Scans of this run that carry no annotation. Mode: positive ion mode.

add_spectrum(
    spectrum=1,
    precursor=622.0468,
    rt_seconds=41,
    ms2=[(413.9749, 59), (455.9898, 46), (475.9898, 81), (477.9861, 70), (540.0021, 100), (558.0129, 72)]
)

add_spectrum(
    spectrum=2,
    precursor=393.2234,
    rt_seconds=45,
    ms2=[(197.1355, 100), (277.1000, 20)]
)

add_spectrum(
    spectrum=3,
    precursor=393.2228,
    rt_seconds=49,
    ms2=[(197.1349, 100), (198.1390, 19)]
)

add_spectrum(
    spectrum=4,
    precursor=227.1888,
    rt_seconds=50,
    ms2=[(199.1880, 8), (209.1718, 100), (210.1673, 10)]
)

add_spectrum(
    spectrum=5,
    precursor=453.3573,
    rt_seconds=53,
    ms2=[(209.1714, 18), (210.1733, 3), (227.1826, 100), (228.1868, 18), (229.1690, 3)]
)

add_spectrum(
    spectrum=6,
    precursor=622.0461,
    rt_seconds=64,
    ms2=[(393.9753, 34), (455.9887, 78), (476.0011, 41), (539.9998, 100)]
)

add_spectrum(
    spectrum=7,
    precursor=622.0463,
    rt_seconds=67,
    ms2=[(289.9559, 40), (475.9962, 43), (477.9898, 38), (540.0076, 100)]
)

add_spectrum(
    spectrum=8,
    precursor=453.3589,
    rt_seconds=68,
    ms2=[(209.1715, 20), (210.1718, 3), (227.1818, 100), (228.1841, 22), (229.1609, 7), (261.1321, 2), (299.0952, 2), (451.2126, 7)]
)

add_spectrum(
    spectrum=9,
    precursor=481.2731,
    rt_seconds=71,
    ms2=[(249.1673, 88), (250.1673, 53), (265.1270, 45), (283.1283, 100), (301.1469, 52), (303.1377, 74), (305.1355, 42), (311.1344, 56)]
)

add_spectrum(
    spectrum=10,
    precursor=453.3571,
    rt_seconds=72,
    ms2=[(209.1712, 25), (210.1718, 5), (227.1821, 100), (228.1851, 19), (299.0996, 3), (451.2184, 6)]
)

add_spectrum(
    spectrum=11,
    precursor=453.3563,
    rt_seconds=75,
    ms2=[(209.1723, 20), (210.1737, 2), (227.1820, 100), (228.1852, 20), (229.1825, 2), (451.2163, 5)]
)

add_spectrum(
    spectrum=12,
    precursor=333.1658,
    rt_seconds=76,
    ms2=[(289.1033, 100), (303.1471, 52)]
)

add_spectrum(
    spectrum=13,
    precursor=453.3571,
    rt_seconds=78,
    ms2=[(209.1717, 19), (210.1731, 3), (227.1829, 100), (228.1849, 16), (451.2130, 3)]
)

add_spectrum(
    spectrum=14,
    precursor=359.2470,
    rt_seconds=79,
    ms2=[(202.1126, 3), (237.1499, 9), (239.1618, 2), (246.1575, 100), (247.1512, 4), (255.1620, 3), (265.1288, 11), (283.1386, 9), (284.1450, 3), (287.1588, 2), (301.1490, 8)]
)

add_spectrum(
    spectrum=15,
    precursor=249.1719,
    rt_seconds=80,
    ms2=[(249.1641, 100)]
)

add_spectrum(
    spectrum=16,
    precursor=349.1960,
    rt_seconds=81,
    ms2=[(194.1213, 7), (238.1667, 100), (239.1727, 10), (246.1556, 13), (249.1547, 10), (267.1596, 10), (285.1747, 25)]
)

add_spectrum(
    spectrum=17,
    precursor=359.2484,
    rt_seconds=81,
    ms2=[(202.1112, 5), (237.1529, 10), (239.1626, 3), (244.1281, 2), (246.1576, 100), (247.1549, 7), (255.1609, 3), (263.1281, 3), (265.1284, 8), (283.1393, 11), (301.1497, 13)]
)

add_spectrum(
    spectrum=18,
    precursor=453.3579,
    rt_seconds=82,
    ms2=[(209.1729, 19), (210.1729, 3), (227.1839, 100), (228.1864, 14), (451.2157, 3)]
)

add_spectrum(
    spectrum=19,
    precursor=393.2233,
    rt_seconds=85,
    ms2=[(169.1412, 8), (180.1106, 2), (197.1363, 100), (198.1384, 16)]
)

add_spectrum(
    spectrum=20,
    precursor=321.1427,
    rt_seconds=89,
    ms2=[(261.1390, 40), (262.1432, 5), (289.1112, 4), (299.0979, 4), (317.1065, 7), (319.1530, 100), (321.1423, 9)]
)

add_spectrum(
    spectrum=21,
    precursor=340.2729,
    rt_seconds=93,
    ms2=[(209.1718, 30), (210.1748, 4), (226.1974, 8), (227.1832, 17), (228.1814, 4), (322.2556, 100), (323.2561, 15)]
)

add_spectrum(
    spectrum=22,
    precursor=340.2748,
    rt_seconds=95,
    ms2=[(209.1724, 31), (210.1682, 4), (226.1986, 6), (227.1835, 16), (228.1814, 2), (322.2553, 100), (323.2572, 16)]
)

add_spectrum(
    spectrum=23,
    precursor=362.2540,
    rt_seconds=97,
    ms2=[(305.1647, 100), (359.2409, 25), (359.7435, 25)]
)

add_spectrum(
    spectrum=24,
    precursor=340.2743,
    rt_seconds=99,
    ms2=[(209.1716, 33), (210.1723, 3), (226.1987, 5), (227.1825, 17), (228.1761, 4), (322.2539, 100), (323.2542, 16)]
)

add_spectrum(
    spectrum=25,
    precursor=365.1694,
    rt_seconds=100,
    ms2=[(305.1620, 31), (306.1639, 5), (362.2459, 61), (363.1862, 100), (365.1734, 12)]
)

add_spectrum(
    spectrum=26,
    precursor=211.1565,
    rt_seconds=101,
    ms2=[(138.1365, 15), (154.0798, 65), (155.0871, 14), (155.1608, 28), (183.1562, 100), (194.1252, 11)]
)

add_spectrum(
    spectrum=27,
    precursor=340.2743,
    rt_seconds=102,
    ms2=[(209.1718, 42), (210.1711, 5), (226.1986, 7), (227.1819, 21), (228.1813, 4), (322.2549, 100), (323.2552, 18), (324.2576, 3)]
)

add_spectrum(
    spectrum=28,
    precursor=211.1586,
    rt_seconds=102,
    ms2=[(138.1377, 24), (153.0724, 18), (154.0803, 73), (155.0868, 12), (155.1624, 25), (183.1554, 100), (184.1592, 29), (194.1250, 25)]
)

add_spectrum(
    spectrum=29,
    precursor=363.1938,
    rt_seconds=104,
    ms2=[(181.0805, 56), (199.0952, 54), (236.0125, 40), (305.1586, 100), (344.2326, 29), (361.1845, 38)]
)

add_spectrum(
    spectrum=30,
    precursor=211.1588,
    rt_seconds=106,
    ms2=[(138.1353, 20), (153.0724, 21), (154.0808, 90), (155.0891, 10), (155.1617, 33), (166.1311, 13), (183.1547, 100), (194.1255, 16)]
)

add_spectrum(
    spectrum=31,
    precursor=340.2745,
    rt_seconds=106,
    ms2=[(209.1722, 33), (210.1762, 3), (226.2004, 7), (227.1833, 16), (228.1805, 4), (322.2542, 100), (323.2550, 18)]
)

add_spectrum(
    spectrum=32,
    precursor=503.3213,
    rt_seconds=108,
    ms2=[(211.1486, 8), (249.0950, 9), (267.1088, 22), (285.1187, 23), (286.1195, 8), (295.1053, 22), (303.1295, 27), (304.1297, 7), (313.1132, 60), (314.1172, 8), (321.1336, 6), (331.1228, 100), (332.1296, 7), (501.2234, 15)]
)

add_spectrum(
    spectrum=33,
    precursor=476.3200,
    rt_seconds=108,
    ms2=[(177.1202, 6), (211.1523, 100), (212.1532, 15), (235.1450, 5), (263.1447, 44), (264.1476, 11), (293.1518, 7), (322.2534, 5), (340.2648, 7)]
)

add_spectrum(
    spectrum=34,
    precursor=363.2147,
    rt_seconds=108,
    ms2=[(361.1828, 100)]
)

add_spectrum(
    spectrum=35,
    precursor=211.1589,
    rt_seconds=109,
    ms2=[(138.1354, 23), (154.0816, 52), (155.0829, 4), (155.1616, 15), (183.1562, 100), (184.1581, 11), (194.1254, 15), (209.1379, 6)]
)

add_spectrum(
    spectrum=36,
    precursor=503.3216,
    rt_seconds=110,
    ms2=[(211.1480, 9), (249.1009, 9), (267.1115, 14), (285.1165, 15), (294.6780, 11), (295.1029, 35), (303.1308, 38), (309.1011, 7), (313.1116, 76), (331.1231, 100), (332.1275, 12), (340.2627, 6), (500.2285, 7), (501.2271, 13)]
)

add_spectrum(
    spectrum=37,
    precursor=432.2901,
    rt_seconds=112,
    ms2=[(177.1192, 12), (211.1513, 22), (212.1506, 5), (240.1474, 7), (269.1389, 5), (303.1221, 5), (327.2043, 7), (327.7005, 11), (336.2090, 100), (336.7095, 58), (337.2083, 33), (337.7083, 20), (338.2045, 7), (371.2248, 6)]
)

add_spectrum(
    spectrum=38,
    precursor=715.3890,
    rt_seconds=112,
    ms2=[(249.0969, 2), (267.1068, 7), (285.1173, 7), (295.1029, 25), (296.1061, 5), (303.1283, 10), (313.1137, 60), (314.1163, 10), (331.1226, 100), (332.1266, 13), (505.2340, 12), (506.2402, 4), (523.2443, 12), (524.2511, 3)]
)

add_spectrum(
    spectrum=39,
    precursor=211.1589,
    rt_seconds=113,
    ms2=[(138.1353, 23), (153.0739, 8), (154.0810, 50), (155.0847, 11), (155.1612, 26), (166.1279, 6), (167.1605, 9), (183.1560, 100), (184.1605, 11), (194.1258, 12), (209.1354, 6)]
)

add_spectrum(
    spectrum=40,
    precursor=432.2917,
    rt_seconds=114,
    ms2=[(133.0928, 11), (177.1206, 34), (211.1509, 28), (227.1098, 8), (240.1495, 8), (287.1546, 9), (327.2086, 11), (327.7071, 7), (336.2086, 100), (336.7091, 53), (337.2094, 35), (337.7083, 20), (371.2292, 12), (415.2509, 16)]
)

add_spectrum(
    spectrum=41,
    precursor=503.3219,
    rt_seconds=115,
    ms2=[(249.1028, 10), (267.1061, 25), (285.1161, 26), (293.1501, 18), (295.1011, 19), (303.1274, 27), (313.1138, 59), (314.1217, 8), (331.1219, 100), (332.1256, 9), (454.2077, 12), (469.1765, 7), (500.2348, 7), (501.2267, 15)]
)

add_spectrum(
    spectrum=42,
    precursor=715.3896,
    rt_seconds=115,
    ms2=[(267.1086, 4), (285.1180, 5), (295.1036, 21), (303.1277, 7), (313.1133, 61), (314.1143, 10), (331.1224, 100), (332.1267, 12), (333.1252, 3), (495.2472, 3), (505.2347, 11), (506.2371, 4), (523.2469, 12), (524.2490, 5)]
)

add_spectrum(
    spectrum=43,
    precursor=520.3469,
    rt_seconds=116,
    ms2=[(177.1186, 36), (211.1509, 41), (245.1330, 33), (267.0868, 39), (285.0938, 61), (310.6635, 25), (311.0772, 46), (329.0857, 100), (340.2633, 22), (344.2000, 32), (475.2006, 23), (493.2142, 55), (494.2164, 26), (503.3073, 21)]
)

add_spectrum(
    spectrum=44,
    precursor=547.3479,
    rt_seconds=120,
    ms2=[(211.1522, 12), (248.1343, 13), (257.1428, 12), (285.1212, 11), (313.1128, 9), (331.1219, 14), (335.1887, 14), (337.2027, 24), (337.7012, 12), (338.2030, 11), (344.1976, 100), (344.6983, 33), (345.1985, 9), (353.1998, 7)]
)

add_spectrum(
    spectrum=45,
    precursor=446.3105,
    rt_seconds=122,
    ms2=[(133.0941, 29), (147.1093, 21), (177.1177, 19), (211.1525, 37), (233.1342, 100), (234.1384, 52), (248.1373, 25), (249.1214, 20), (251.1403, 52)]
)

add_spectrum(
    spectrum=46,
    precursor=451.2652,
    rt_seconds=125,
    ms2=[(195.1059, 7), (209.1709, 25), (226.2000, 8), (227.1854, 7), (228.1684, 9), (239.1833, 4), (245.1395, 11), (322.2546, 45), (323.2540, 3), (339.2845, 6), (340.2654, 13), (435.3372, 100), (436.3369, 14), (449.2382, 4)]
)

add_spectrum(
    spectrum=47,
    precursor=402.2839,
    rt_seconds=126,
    ms2=[(147.1095, 41), (177.1174, 26), (212.1080, 25), (245.1360, 100), (301.0873, 31), (385.2438, 30)]
)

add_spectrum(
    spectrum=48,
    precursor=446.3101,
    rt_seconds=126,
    ms2=[(147.1079, 44), (177.1161, 35), (245.1339, 65), (246.1559, 100), (256.1302, 48), (264.1119, 34), (271.1426, 28), (319.1010, 40), (444.1844, 37)]
)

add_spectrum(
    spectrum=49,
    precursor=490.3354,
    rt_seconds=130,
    ms2=[(154.0794, 3), (177.1185, 2), (217.1395, 6), (245.1362, 100), (246.1407, 20)]
)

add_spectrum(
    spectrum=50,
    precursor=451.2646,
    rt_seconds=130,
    ms2=[(209.1721, 18), (226.1996, 8), (227.1841, 5), (228.1671, 7), (322.2545, 32), (336.2337, 5), (339.2818, 5), (340.2656, 7), (435.3368, 100), (436.3383, 14)]
)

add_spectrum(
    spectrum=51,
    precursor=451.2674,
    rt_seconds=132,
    ms2=[(182.1613, 4), (209.1722, 18), (210.1578, 10), (226.1986, 8), (227.1820, 4), (228.1675, 6), (321.2702, 3), (322.2548, 24), (326.2845, 7), (336.2328, 6), (339.2805, 4), (340.2657, 5), (435.3373, 100), (436.3378, 12)]
)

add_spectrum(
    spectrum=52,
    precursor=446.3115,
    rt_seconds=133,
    ms2=[(154.0798, 3), (172.1175, 3), (217.1398, 6), (237.1504, 6), (245.1351, 100), (246.1469, 44), (247.1465, 5), (248.1559, 2), (301.0967, 3), (319.1009, 3)]
)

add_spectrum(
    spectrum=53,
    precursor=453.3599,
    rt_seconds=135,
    ms2=[(182.1612, 18), (209.1719, 21), (210.1582, 35), (211.1583, 5), (226.1991, 14), (308.2736, 5), (326.2855, 28), (327.2879, 6), (336.2334, 29), (337.2354, 5), (417.3262, 5), (435.3369, 100), (436.3377, 35), (451.2524, 13)]
)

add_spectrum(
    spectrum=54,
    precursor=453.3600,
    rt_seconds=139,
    ms2=[(182.1622, 11), (209.1725, 17), (210.1583, 25), (211.1601, 3), (226.1993, 9), (326.2869, 18), (327.2873, 4), (335.2510, 3), (336.2346, 25), (337.2352, 4), (417.3263, 4), (435.3385, 100), (436.3393, 29), (437.3411, 4)]
)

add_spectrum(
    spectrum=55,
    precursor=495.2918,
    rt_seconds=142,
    ms2=[(238.1675, 21), (256.1115, 13), (296.1408, 14), (299.1143, 15), (312.1387, 18), (493.2600, 100)]
)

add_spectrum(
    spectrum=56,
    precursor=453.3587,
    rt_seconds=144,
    ms2=[(182.1611, 27), (209.1730, 24), (210.1573, 28), (211.1563, 9), (226.1959, 11), (308.2729, 10), (326.2870, 25), (336.2337, 21), (406.2214, 10), (435.3378, 100), (436.3375, 27), (451.2432, 22)]
)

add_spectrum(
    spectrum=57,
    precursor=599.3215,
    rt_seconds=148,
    ms2=[(597.3129, 100)]
)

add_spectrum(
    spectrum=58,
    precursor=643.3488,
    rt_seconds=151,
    ms2=[(641.3359, 100)]
)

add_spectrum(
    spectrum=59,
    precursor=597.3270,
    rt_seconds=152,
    ms2=[(595.3074, 100)]
)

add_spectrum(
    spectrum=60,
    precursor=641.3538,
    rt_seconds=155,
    ms2=[(639.3249, 100)]
)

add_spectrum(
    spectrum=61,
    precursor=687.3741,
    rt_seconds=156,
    ms2=[(296.1426, 3), (685.3631, 100)]
)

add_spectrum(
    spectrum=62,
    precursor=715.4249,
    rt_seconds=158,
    ms2=[(296.1415, 100)]
)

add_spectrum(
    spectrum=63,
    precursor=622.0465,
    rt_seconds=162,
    ms2=[(289.9558, 52), (540.0097, 100), (558.0255, 52), (619.3189, 45)]
)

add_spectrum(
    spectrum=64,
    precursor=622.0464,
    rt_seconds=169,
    ms2=[(296.1433, 54), (349.1915, 48), (393.9727, 41), (475.9957, 40), (477.9897, 60), (540.0060, 100), (619.3245, 46), (620.3201, 47)]
)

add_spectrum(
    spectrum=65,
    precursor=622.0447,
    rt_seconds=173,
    ms2=[(393.9687, 50), (413.9783, 45), (455.9830, 49), (475.9908, 51), (477.9900, 48), (540.0018, 100), (558.0107, 43), (620.3461, 84)]
)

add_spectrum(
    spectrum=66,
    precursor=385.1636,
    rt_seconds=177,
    ms2=[(213.0797, 51), (281.1049, 100), (299.1121, 94)]
)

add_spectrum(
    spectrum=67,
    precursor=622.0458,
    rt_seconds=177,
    ms2=[(296.1435, 56), (313.1338, 60), (475.9886, 74), (477.9899, 47), (540.0131, 79), (619.3239, 49), (620.3355, 100)]
)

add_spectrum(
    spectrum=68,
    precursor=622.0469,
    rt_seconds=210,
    ms2=[(296.1465, 42), (331.9641, 55), (359.1391, 97), (360.1320, 46), (393.9763, 46), (455.9927, 66), (477.9872, 52), (540.0035, 100), (558.0204, 64)]
)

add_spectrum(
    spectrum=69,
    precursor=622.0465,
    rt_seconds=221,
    ms2=[(331.9646, 34), (393.9721, 38), (477.9955, 35), (540.0094, 100), (558.0231, 74)]
)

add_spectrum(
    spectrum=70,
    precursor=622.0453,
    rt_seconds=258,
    ms2=[(331.9609, 46), (393.9681, 48), (477.9912, 43), (540.0035, 100), (541.0085, 41), (558.0217, 76)]
)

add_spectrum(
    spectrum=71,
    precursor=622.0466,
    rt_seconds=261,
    ms2=[(393.9719, 100), (413.9863, 35), (540.0078, 43), (558.0122, 49)]
)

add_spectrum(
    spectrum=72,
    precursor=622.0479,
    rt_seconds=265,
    ms2=[(393.9828, 44), (475.9885, 63), (477.9907, 83), (540.0086, 100)]
)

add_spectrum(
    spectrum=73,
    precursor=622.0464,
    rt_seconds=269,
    ms2=[(393.9822, 32), (455.9895, 27), (476.0025, 26), (540.0055, 100)]
)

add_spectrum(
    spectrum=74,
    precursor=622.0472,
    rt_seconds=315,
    ms2=[(351.9648, 38), (393.9740, 41), (540.0082, 100)]
)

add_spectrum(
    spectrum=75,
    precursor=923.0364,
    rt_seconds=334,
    ms2=[(677.9740, 51), (789.9857, 100)]
)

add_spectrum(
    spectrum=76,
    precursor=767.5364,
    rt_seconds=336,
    ms2=[(184.0796, 100)]
)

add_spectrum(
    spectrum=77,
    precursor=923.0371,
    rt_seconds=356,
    ms2=[(565.9600, 34), (677.9856, 37), (789.9923, 100)]
)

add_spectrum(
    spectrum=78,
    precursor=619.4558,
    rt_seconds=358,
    ms2=[(558.0189, 100)]
)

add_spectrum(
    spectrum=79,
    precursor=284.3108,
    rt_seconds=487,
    ms2=[(266.2902, 100), (267.2962, 11)]
)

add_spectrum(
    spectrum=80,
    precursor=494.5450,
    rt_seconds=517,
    ms2=[(242.2513, 55), (270.2842, 100)]
)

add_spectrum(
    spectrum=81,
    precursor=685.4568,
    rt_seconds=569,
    ms2=[(685.4420, 100)]
)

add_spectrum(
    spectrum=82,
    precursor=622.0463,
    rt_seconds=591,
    ms2=[(331.9586, 43), (393.9744, 66), (415.9785, 31), (455.9853, 29), (475.9926, 50), (477.9890, 63), (540.0020, 100), (558.0123, 54)]
)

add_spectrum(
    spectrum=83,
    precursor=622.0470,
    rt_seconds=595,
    ms2=[(274.9462, 28), (331.9608, 28), (393.9717, 47), (415.9740, 25), (455.9937, 40), (475.9935, 62), (477.9869, 47), (540.0092, 100), (558.0126, 64)]
)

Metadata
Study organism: Actinomyces
Instrument: micrOTOF-Q II
Preparation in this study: Resin bag extract eluted with 20% acetonitrile; analysed on a micrOTOF-Q II mass spectrometer.
Sample: material: marine resin bag extract; method: micrOTOF-Q II; extract: 20% acetonitrile elution of resin; setting: marine environment
Project: Marine Sediment Resin Experiment
Tags: Marine, Actinomycetes
